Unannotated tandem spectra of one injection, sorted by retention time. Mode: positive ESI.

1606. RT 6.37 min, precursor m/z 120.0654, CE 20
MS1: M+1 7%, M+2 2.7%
120.067 999
103.064 161

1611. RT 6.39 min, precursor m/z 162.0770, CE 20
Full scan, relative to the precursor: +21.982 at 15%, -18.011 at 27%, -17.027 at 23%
162.077 651
100.075 999

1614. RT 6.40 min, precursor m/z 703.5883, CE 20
701.559 133
185.076 68
184.074 999

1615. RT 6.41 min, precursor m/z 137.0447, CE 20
137.046 999

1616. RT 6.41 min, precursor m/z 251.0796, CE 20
137.046 999
130.051 93

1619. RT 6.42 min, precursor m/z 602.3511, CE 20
373.274 999
355.266 688

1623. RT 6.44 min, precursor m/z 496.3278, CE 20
494.325 34
478.329 59
185.077 53
184.073 999
105.110 38
104.107 738
86.096 37

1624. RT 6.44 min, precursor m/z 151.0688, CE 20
110.035 999
94.040 497
85.065 307
82.040 579

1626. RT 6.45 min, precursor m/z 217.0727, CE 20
171.067 451
112.076 973
100.076 405
89.038 581
70.065 999

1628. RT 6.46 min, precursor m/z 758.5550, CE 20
756.551 40
185.076 60
184.074 999

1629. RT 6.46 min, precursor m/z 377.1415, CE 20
377.144 999
264.269 240
243.087 318
165.092 220

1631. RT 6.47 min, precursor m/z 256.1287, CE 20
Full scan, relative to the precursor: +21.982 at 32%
254.118 412
168.113 817
151.086 999
125.071 930
84.081 737

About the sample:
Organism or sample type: Homo sapiens
MS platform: Bruker Impact II QqTOF
Run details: method: HILIC; SeQuant ZIC-pHILIC Column; Bruker Impact II QqTOF; material: serum; clinical group: decompensated NAFLD-related cirrhosis; chromatography: HILIC; SeQuant ZIC-pHILIC Column
Project: Cirrhosis-related metabolomics study
